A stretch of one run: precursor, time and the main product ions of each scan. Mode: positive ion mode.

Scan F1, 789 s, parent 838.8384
90.9772=289 | 158.9643=462 | 226.9517=999 | 294.9390=54 | 362.9264=227 | 430.9141=189

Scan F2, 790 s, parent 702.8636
90.9772=433 | 158.9643=545 | 226.9517=999 | 294.9391=56 | 362.9265=188 | 430.9142=47

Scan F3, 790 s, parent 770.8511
90.9773=367 | 158.9643=501 | 226.9517=999 | 294.9393=51 | 362.9265=229 | 430.9143=90

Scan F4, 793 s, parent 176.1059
82.0532=56 | 94.0531=155 | 108.0687=44 | 134.0715=442 | 135.0793=999 | 176.1058=398

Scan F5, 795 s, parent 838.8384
90.9773=312 | 158.9643=500 | 226.9518=999 | 294.9392=56 | 362.9265=253 | 430.9144=181

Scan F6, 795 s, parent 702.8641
90.9773=394 | 158.9643=555 | 226.9517=999 | 294.9393=60 | 362.9267=184 | 430.9144=48

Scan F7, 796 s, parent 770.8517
90.9773=355 | 158.9643=506 | 226.9517=999 | 294.9388=50 | 362.9267=231 | 430.9145=96

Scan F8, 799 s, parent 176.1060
82.0533=52 | 93.0454=46 | 94.0532=172 | 108.0687=46 | 134.0716=487 | 135.0793=999 | 176.1060=378

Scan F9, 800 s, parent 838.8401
90.9773=303 | 158.9643=443 | 226.9518=999 | 294.9394=50 | 362.9267=256 | 430.9148=180

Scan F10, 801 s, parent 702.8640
90.9773=389 | 158.9643=516 | 226.9518=999 | 294.9391=62 | 362.9267=190 | 430.9147=56

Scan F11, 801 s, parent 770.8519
90.9773=355 | 158.9644=493 | 226.9518=999 | 294.9395=50 | 362.9266=204 | 430.9142=81

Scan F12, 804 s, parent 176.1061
82.0532=55 | 93.0454=42 | 94.0532=146 | 108.0687=44 | 134.0715=435 | 135.0793=999 | 176.1059=415

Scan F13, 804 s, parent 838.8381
90.9773=277 | 158.9643=472 | 226.9518=999 | 294.9393=53 | 362.9266=246 | 430.9140=198

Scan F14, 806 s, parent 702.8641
90.9773=391 | 158.9644=523 | 226.9518=999 | 294.9395=56 | 362.9269=197 | 430.9149=45

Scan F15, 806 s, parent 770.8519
90.9773=358 | 158.9644=488 | 226.9518=999 | 294.9398=55 | 362.9267=223 | 430.9142=85

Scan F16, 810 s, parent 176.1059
82.0532=50 | 93.0453=47 | 94.0531=165 | 108.0687=45 | 134.0715=481 | 135.0793=999 | 153.0898=42 | 176.1059=388

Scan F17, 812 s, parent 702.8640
90.9773=403 | 158.9643=522 | 226.9518=999 | 294.9390=60 | 362.9266=190 | 430.9147=49

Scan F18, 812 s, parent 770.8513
90.9773=380 | 158.9643=470 | 226.9518=999 | 294.9389=55 | 362.9267=221 | 430.9143=100

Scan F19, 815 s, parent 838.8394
90.9773=280 | 158.9643=444 | 226.9518=999 | 294.9387=55 | 362.9266=257 | 430.9141=177

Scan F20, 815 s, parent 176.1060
82.0532=50 | 93.0454=43 | 94.0531=164 | 108.0687=41 | 134.0715=460 | 135.0793=999 | 176.1059=376

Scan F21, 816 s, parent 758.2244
91.0580=227 | 149.0451=151 | 167.0558=341 | 221.0850=74 | 225.0432=186 | 239.0954=194 | 281.0521=115 | 283.0312=49 | 285.0102=85 | 299.0620=999 | 344.9764=184 | 355.0703=136 | 359.0289=370 | 415.0394=112 | 429.0899=131 | 503.1094=85

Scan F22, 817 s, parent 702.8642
90.9773=406 | 158.9643=516 | 226.9518=999 | 294.9392=56 | 362.9268=193 | 430.9149=50

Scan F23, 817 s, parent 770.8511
90.9773=337 | 158.9644=475 | 226.9518=999 | 294.9399=48 | 362.9268=210 | 430.9148=85

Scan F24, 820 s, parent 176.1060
82.0532=61 | 94.0531=138 | 108.0686=42 | 134.0715=419 | 135.0793=999 | 153.0897=40 | 176.1059=413

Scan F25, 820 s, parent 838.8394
90.9773=285 | 158.9643=502 | 226.9517=999 | 294.9394=61 | 362.9265=230 | 430.9144=213

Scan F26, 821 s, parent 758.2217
91.0579=257 | 149.0452=149 | 167.0556=343 | 221.0853=81 | 225.0433=179 | 227.0233=45 | 239.0950=284 | 281.0512=119 | 285.0106=79 | 299.0620=999 | 344.9766=162 | 355.0692=140 | 359.0290=368 | 415.0366=122 | 429.0889=141 | 503.1067=58

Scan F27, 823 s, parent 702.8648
90.9773=389 | 158.9643=521 | 226.9517=999 | 294.9393=54 | 362.9267=180 | 430.9136=61

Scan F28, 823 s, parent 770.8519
90.9772=392 | 158.9643=461 | 226.9517=999 | 294.9388=59 | 362.9265=250 | 430.9139=109

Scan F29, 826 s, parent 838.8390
90.9772=280 | 158.9642=420 | 226.9517=999 | 294.9389=57 | 362.9265=250 | 430.9139=192

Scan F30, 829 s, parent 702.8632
90.9773=339 | 158.9643=442 | 226.9518=999 | 294.9384=47 | 362.9266=210 | 430.9141=61

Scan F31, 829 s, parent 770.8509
90.9773=310 | 158.9644=454 | 226.9518=999 | 294.9392=44 | 362.9267=271 | 430.9150=117

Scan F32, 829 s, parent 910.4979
82.9978=41 | 286.9905=999 | 305.0022=59 | 308.9738=146 | 631.4000=60 | 775.5210=53 | 842.5102=632

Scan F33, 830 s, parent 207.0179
115.9646=999 | 116.9724=62 | 133.9750=248 | 156.9909=71 | 165.1137=62 | 165.9912=85 | 184.0019=125

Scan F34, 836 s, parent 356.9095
90.9773=999 | 220.9348=821 | 288.9222=296

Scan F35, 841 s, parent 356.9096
90.9773=999 | 220.9348=788 | 287.8854=40 | 288.9223=373

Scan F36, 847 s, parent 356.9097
90.9773=999 | 220.9348=791 | 288.9224=355

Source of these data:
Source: Mus musculus
MS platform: Q Exactive
Method: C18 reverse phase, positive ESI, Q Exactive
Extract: methanol-water (4:1)
Health: healthy
Material: feces
Title: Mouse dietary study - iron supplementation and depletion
